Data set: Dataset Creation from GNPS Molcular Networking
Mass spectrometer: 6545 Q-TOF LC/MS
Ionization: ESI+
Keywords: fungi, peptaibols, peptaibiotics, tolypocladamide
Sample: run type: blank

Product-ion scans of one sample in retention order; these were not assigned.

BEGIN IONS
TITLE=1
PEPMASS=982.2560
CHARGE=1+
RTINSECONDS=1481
73.047 100
109.101 25
147.067 15
160.117 9
206.992 17
207.029 20
208.031 10
221.082 15
266.999 31
268.992 9
281.049 43
281.071 17
282.055 32
298.933 9
326.964 15
341.019 42
342.021 9
355.069 48
356.070 17
357.069 18
386.967 12
798.596 6
END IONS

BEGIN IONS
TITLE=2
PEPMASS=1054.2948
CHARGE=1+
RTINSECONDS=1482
73.047 4
208.034 4
221.085 43
281.051 42
282.055 13
295.101 6
299.087 9
355.068 100
356.072 27
357.067 22
369.118 13
369.137 5
429.087 55
430.087 19
431.086 8
503.103 31
504.105 31
505.108 10
577.122 5
578.124 12
1039.271 8
1054.296 90
END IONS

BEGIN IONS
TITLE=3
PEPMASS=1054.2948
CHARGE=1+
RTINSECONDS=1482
73.047 100
74.051 10
147.066 72
207.032 61
208.031 8
221.084 70
222.084 17
223.081 7
266.999 41
267.998 11
281.051 59
282.052 22
283.051 8
326.966 7
341.017 55
342.017 11
343.017 10
355.070 33
356.072 9
357.070 8
400.983 12
415.036 9
END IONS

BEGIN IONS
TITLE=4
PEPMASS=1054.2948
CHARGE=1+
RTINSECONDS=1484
207.030 8
221.084 27
222.089 9
223.080 18
281.051 45
295.106 28
296.104 16
341.016 10
355.069 100
356.072 38
357.066 16
358.072 12
429.089 61
430.087 41
503.112 39
504.105 19
505.110 18
577.127 19
1038.267 12
1039.262 15
1040.263 9
1054.295 99
END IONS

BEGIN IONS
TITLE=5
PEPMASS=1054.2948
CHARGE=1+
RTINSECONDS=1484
73.047 20
147.066 29
207.031 31
221.084 81
222.083 13
223.080 15
281.051 100
282.052 28
283.050 15
295.101 26
341.017 21
342.019 12
355.070 100
356.070 31
357.068 12
369.123 10
415.037 21
429.089 32
430.090 17
431.086 17
503.109 10
504.108 11
END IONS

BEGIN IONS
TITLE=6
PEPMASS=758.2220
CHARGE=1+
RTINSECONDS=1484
73.047 7
73.064 5
147.063 8
207.031 9
221.084 24
281.051 100
282.050 23
283.047 9
295.101 6
296.101 5
341.019 9
355.067 23
356.071 16
415.032 14
429.088 48
430.087 17
431.087 11
503.106 50
504.107 35
505.103 21
506.107 5
758.223 57
END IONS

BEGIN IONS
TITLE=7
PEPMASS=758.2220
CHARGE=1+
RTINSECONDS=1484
73.047 73
74.048 8
147.066 90
148.065 11
207.032 32
208.031 6
221.085 52
222.085 10
266.999 8
281.050 100
282.051 47
283.049 10
326.969 10
328.960 8
341.017 52
342.019 14
343.014 12
344.015 5
355.068 26
415.032 18
416.038 9
417.035 8
END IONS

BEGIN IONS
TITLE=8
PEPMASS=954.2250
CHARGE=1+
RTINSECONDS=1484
193.012 17
266.996 21
281.052 46
341.017 16
341.056 15
355.068 50
356.068 47
357.065 27
371.101 100
372.102 65
373.100 38
415.075 22
429.087 75
430.084 22
431.087 23
445.120 46
446.121 26
447.114 44
503.098 15
550.053 13
566.072 14
954.225 21
END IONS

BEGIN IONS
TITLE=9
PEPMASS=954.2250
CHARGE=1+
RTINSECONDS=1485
73.047 27
147.065 26
149.061 10
177.105 11
207.068 14
221.083 15
223.063 14
267.000 31
281.050 54
282.050 15
341.017 56
341.056 11
342.021 24
355.069 100
356.069 37
357.067 20
371.103 20
415.038 12
429.092 27
430.086 19
474.999 8
489.054 13
END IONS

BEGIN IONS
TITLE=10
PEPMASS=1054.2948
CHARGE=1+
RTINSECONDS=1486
73.048 6
147.066 27
207.033 9
221.085 54
222.086 7
223.080 5
266.997 5
281.051 49
282.051 16
283.047 12
295.102 10
341.017 29
342.017 5
355.069 100
356.070 24
357.069 20
415.035 16
416.036 8
429.087 18
430.088 14
503.102 7
504.106 5
END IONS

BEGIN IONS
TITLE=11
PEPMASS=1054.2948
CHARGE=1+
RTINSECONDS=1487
221.084 27
250.960 8
281.052 14
295.105 20
341.023 7
355.069 100
356.069 16
357.067 9
369.122 6
429.085 32
430.090 10
431.084 9
503.105 44
504.115 7
505.108 8
577.123 17
578.131 5
579.125 11
580.128 7
1037.270 6
1039.272 6
1054.296 50
END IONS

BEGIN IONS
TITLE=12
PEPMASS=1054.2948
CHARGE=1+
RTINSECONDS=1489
221.084 30
223.081 6
266.997 5
281.050 36
282.052 22
295.103 8
333.108 10
355.068 100
356.068 9
358.068 6
369.117 6
415.033 6
429.089 91
430.087 19
431.085 8
489.047 10
503.104 26
504.104 21
505.103 8
577.128 14
578.124 8
1054.293 67
END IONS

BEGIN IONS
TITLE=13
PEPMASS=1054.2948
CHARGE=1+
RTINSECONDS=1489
73.047 100
74.048 17
131.034 7
147.065 81
149.062 6
207.032 44
208.031 10
221.083 77
222.085 14
223.080 7
266.999 29
281.051 75
282.052 16
326.966 30
341.016 39
342.018 16
355.071 31
356.069 10
400.986 7
401.989 6
415.037 11
429.085 11
END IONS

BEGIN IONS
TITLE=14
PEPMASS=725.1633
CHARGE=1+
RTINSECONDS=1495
207.032 19
221.084 85
222.084 24
223.080 19
281.051 100
282.052 44
283.048 16
295.101 15
296.103 14
297.099 11
341.017 29
355.071 70
357.069 13
415.036 24
416.035 15
429.087 54
430.088 31
431.087 21
432.086 11
503.106 41
504.106 15
505.107 13
END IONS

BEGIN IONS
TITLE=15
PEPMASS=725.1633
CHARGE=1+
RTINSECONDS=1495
73.047 100
74.050 10
147.065 62
148.067 12
207.031 23
209.028 6
221.084 57
222.085 9
223.081 10
266.998 10
267.999 12
281.051 84
282.050 32
283.045 10
326.964 17
341.018 57
342.019 15
343.012 17
355.067 16
357.068 8
460.951 8
475.005 6
END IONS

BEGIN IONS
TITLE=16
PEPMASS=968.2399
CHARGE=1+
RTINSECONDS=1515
73.046 8
147.064 6
223.061 12
281.051 19
297.082 15
341.016 7
355.069 72
356.070 24
357.070 10
371.101 100
372.101 35
373.096 16
374.096 6
429.088 36
430.088 18
445.119 37
446.120 15
447.117 16
503.105 14
504.107 13
519.137 8
968.238 31
END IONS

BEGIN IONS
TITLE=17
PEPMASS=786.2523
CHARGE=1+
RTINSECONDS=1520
59.049 18
89.058 13
111.116 4
113.062 11
147.063 28
184.071 100
207.027 7
207.070 9
281.051 14
326.999 8
341.017 7
355.073 8
468.187 14
546.364 22
559.215 9
605.297 5
696.618 16
714.634 12
717.442 15
731.289 3
END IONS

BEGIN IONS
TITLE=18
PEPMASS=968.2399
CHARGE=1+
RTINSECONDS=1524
281.051 31
297.082 19
298.082 13
341.015 13
342.015 14
355.068 76
356.070 27
357.071 14
371.101 100
372.101 36
373.098 22
374.101 10
429.087 42
430.090 27
431.085 10
445.119 82
446.120 20
447.118 20
503.108 10
505.105 8
593.151 8
968.238 56
END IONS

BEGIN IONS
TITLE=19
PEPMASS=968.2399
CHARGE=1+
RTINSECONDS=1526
73.046 12
281.048 23
282.046 17
341.018 6
355.068 69
356.070 19
357.066 8
371.102 100
372.100 41
373.101 28
429.088 68
430.087 15
431.084 15
445.119 98
446.120 29
447.118 38
489.093 12
503.110 7
505.104 9
508.101 13
519.135 14
968.236 56
END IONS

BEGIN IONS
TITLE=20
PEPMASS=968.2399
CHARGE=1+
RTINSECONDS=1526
73.048 32
147.066 6
221.084 6
223.063 16
266.996 15
281.050 34
282.050 27
283.044 8
341.017 59
342.019 16
343.013 10
355.070 100
356.070 35
357.068 12
358.070 7
371.098 14
373.095 9
400.985 8
415.037 6
416.038 11
429.089 28
430.089 7
END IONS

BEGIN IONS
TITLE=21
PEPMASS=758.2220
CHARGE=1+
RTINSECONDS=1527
73.047 5
147.066 15
221.083 36
222.083 7
281.051 100
282.051 18
283.053 5
295.101 10
341.018 21
355.068 24
356.068 9
357.067 7
415.035 19
416.034 7
429.089 42
430.087 24
445.117 5
503.106 71
504.108 37
505.106 26
506.109 6
758.220 74
END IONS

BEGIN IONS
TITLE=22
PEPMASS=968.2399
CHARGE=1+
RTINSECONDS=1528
281.051 29
297.080 10
301.053 17
341.021 29
355.069 100
356.068 11
357.048 17
357.066 21
371.103 50
372.102 23
373.097 16
429.086 54
430.090 11
445.117 43
446.121 14
447.116 20
503.108 11
519.132 11
521.116 12
522.117 9
563.067 8
968.241 57
END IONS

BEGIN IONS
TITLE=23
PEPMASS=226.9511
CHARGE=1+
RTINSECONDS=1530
55.042 87
66.033 41
109.064 39
141.068 59
144.067 100
170.072 23
174.037 20
END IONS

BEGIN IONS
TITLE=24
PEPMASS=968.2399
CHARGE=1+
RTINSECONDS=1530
73.047 14
133.085 8
177.114 8
207.031 9
221.082 8
223.062 12
224.065 8
267.001 11
281.051 45
297.081 11
341.016 42
342.016 24
344.012 9
355.069 100
356.070 35
357.069 29
371.102 11
400.983 12
415.033 8
429.091 14
430.089 20
431.087 10
END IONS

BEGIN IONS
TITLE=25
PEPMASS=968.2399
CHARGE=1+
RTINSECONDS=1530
73.047 100
133.085 7
147.065 45
149.045 7
149.066 6
207.032 15
221.087 8
223.060 7
266.998 23
267.999 19
281.051 64
282.049 27
286.991 7
324.982 9
326.966 5
341.017 45
342.019 16
343.015 9
355.069 22
356.074 15
417.031 5
643.280 9
END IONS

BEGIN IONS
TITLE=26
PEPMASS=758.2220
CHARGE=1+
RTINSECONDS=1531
73.047 91
147.065 95
148.067 17
207.032 29
209.031 7
221.084 67
222.086 14
266.999 21
281.051 100
282.052 35
283.047 13
326.964 25
327.963 11
341.017 81
342.018 31
343.015 18
355.068 27
356.069 7
357.067 13
415.036 29
417.031 9
476.001 10
END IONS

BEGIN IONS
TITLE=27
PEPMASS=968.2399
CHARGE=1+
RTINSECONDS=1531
73.047 13
123.117 20
281.052 40
282.050 34
283.048 15
341.018 17
355.069 44
357.064 15
371.101 100
372.099 26
374.101 9
415.040 8
429.087 29
445.120 34
446.128 12
447.117 8
448.116 13
504.107 22
520.138 18
563.923 21
937.296 8
968.239 28
END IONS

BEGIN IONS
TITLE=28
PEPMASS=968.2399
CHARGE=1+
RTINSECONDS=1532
147.066 7
148.065 10
207.033 22
221.084 13
223.061 14
267.001 31
281.052 53
282.054 17
323.898 5
341.019 25
342.018 12
343.013 8
355.070 100
356.069 35
357.065 14
358.064 6
371.103 8
373.094 7
416.763 7
429.092 12
430.089 23
631.033 8
END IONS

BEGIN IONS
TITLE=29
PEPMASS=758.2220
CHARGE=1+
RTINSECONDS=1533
147.065 19
207.033 10
221.086 27
222.085 8
281.051 100
282.052 40
283.047 10
341.018 24
342.015 7
355.069 18
356.069 13
357.069 13
415.035 12
429.088 44
430.089 32
431.081 7
432.088 5
503.107 62
504.107 42
505.104 12
506.106 15
758.220 65
END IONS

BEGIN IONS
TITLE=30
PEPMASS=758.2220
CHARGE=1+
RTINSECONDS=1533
73.047 93
147.066 95
148.066 12
149.060 7
207.032 52
208.031 10
221.084 66
223.080 6
266.997 9
281.051 100
282.050 27
283.048 28
326.966 31
341.018 81
342.017 25
343.013 21
355.070 12
356.070 17
357.063 6
415.037 21
416.036 12
417.032 11
END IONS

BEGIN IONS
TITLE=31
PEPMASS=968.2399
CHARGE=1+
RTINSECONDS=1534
224.062 16
281.049 33
283.048 8
284.046 12
286.043 21
297.081 15
355.072 18
356.076 11
357.072 8
371.100 100
372.101 43
373.096 20
429.085 55
430.083 9
431.099 16
445.119 78
446.115 20
460.952 17
520.138 9
833.746 16
961.631 8
968.240 29
END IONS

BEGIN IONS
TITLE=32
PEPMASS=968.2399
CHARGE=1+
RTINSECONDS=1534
80.948 10
147.064 33
221.083 29
267.995 12
281.049 56
282.033 11
282.053 10
283.047 18
297.089 12
341.017 40
342.017 31
343.013 11
355.069 100
356.069 35
371.102 24
400.987 16
429.085 12
445.123 10
475.993 12
503.112 26
505.116 13
686.956 12
END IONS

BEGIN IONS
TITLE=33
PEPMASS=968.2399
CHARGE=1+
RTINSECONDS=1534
73.047 91
74.048 17
147.065 28
149.043 5
207.031 30
208.028 6
209.010 11
221.080 8
223.061 15
229.094 6
265.022 11
266.999 43
281.052 100
282.050 38
283.048 9
340.044 7
341.014 17
342.016 8
355.066 39
356.068 20
357.065 7
415.033 10
END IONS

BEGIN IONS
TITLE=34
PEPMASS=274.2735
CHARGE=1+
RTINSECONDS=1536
70.063 9
87.048 5
106.085 17
125.082 11
175.146 6
193.938 13
230.142 11
274.271 100
END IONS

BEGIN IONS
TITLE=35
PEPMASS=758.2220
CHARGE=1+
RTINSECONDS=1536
73.047 10
147.064 8
148.065 15
207.031 15
221.084 22
222.080 10
281.051 100
282.052 17
283.047 20
295.102 22
298.110 6
341.023 14
355.069 17
356.070 11
415.035 25
429.089 31
430.090 29
431.084 9
503.107 34
504.107 42
505.107 39
758.219 86
END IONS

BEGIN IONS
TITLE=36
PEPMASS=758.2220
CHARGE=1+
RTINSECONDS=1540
73.047 73
74.048 10
147.066 86
148.067 14
207.032 40
208.033 8
221.084 64
222.082 6
223.084 10
267.000 28
281.051 100
282.052 23
283.050 25
326.965 19
328.959 8
341.016 48
342.014 21
355.067 14
357.071 8
415.039 21
416.042 6
431.086 13
END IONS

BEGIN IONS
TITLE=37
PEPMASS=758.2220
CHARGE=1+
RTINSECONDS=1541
147.065 36
221.083 25
223.076 7
281.053 100
282.052 33
295.102 14
341.020 17
342.014 8
355.070 53
357.071 13
415.033 17
416.033 9
429.091 46
430.091 24
431.087 11
503.108 90
504.111 28
505.108 42
576.541 6
725.162 14
744.199 6
758.222 93
END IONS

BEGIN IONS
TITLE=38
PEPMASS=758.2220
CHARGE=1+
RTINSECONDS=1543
73.047 60
95.048 9
147.040 8
147.066 100
148.069 6
207.033 34
210.026 5
221.085 58
222.083 5
267.003 7
281.052 81
282.052 9
326.967 11
341.019 59
343.014 10
355.070 16
356.073 6
357.061 5
401.004 5
415.041 11
416.038 19
429.090 10
END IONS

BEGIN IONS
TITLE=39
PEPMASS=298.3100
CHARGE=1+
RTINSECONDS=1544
159.116 13
189.930 25
222.864 4
240.269 16
244.140 4
258.161 8
281.188 11
282.838 10
283.173 9
298.312 100
END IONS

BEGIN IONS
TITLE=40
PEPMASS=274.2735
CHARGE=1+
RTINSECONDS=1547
70.067 44
71.088 17
71.097 2
72.079 38
85.064 60
87.046 17
106.085 100
128.878 28
144.097 32
165.870 15
206.112 16
214.824 31
218.861 12
257.267 41
274.270 53
END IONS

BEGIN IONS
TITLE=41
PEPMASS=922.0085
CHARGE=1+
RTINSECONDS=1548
356.323 13
578.316 14
613.535 21
619.375 2
917.769 7
922.007 100
END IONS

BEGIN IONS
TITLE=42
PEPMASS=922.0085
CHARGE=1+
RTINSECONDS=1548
177.112 12
337.274 3
693.062 8
782.668 7
789.989 1
790.991 5
799.536 1
922.009 100
END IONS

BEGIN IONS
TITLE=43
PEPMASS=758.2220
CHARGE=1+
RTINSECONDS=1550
221.082 38
222.085 8
223.090 9
281.049 100
282.050 29
295.099 18
298.078 18
341.018 19
355.070 27
356.070 63
357.072 15
370.119 11
429.082 28
430.088 26
432.088 15
476.000 17
503.105 56
504.106 9
505.107 12
505.273 4
520.135 15
758.223 65
END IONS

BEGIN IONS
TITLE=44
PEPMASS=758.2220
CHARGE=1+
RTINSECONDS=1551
73.047 55
133.087 38
147.065 84
221.083 73
224.059 15
254.818 12
267.000 9
281.052 100
282.049 39
326.969 24
336.328 22
341.020 21
342.016 62
343.016 12
349.991 16
355.067 22
356.069 12
357.073 18
415.040 10
416.033 8
430.090 16
461.208 17
END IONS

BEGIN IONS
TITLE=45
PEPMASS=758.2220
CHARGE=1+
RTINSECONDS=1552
207.028 8
221.084 27
222.089 49
281.052 100
283.055 12
341.020 9
342.016 48
355.070 34
357.079 21
369.118 9
416.055 9
429.090 25
430.093 51
432.087 12
503.111 63
504.111 8
521.144 10
531.834 10
743.024 32
744.190 21
745.186 11
758.216 83
END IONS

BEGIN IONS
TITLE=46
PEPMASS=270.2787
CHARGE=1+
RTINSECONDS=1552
85.067 4
159.117 10
162.102 12
164.875 7
200.840 15
212.002 2
212.169 4
212.240 4
232.830 23
253.235 11
255.117 6
263.098 13
270.282 100
END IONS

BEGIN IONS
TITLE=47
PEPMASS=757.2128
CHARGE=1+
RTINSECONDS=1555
133.087 65
185.972 48
186.000 4
221.084 57
281.051 55
282.056 18
297.101 19
355.071 7
392.290 29
415.034 13
429.091 10
491.055 20
503.109 95
504.109 59
505.112 100
505.217 6
688.972 13
END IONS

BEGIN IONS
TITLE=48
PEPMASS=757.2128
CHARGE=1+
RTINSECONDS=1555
73.047 66
147.067 23
148.066 9
169.081 8
207.032 97
220.933 25
221.085 19
266.996 20
281.053 100
282.051 42
326.966 37
341.019 15
342.016 13
343.018 31
355.074 12
357.073 9
400.982 17
415.034 19
416.040 7
575.515 23
595.552 11
611.801 7
END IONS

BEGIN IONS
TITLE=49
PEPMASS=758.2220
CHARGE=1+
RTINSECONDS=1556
147.066 64
184.074 33
207.033 16
211.996 20
281.052 40
283.043 37
341.018 14
342.014 27
355.073 100
429.083 26
430.089 34
431.093 44
503.104 65
504.107 23
505.108 47
554.989 16
555.050 51
629.885 7
686.684 28
758.217 62
END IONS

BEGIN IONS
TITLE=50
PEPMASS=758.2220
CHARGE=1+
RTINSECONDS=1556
73.048 100
90.980 7
147.066 62
175.204 9
207.031 30
221.083 14
222.088 5
225.045 6
281.051 70
282.046 18
283.049 27
284.060 29
341.018 86
342.018 10
355.069 33
356.075 11
415.041 23
417.038 7
589.019 5
717.090 15
END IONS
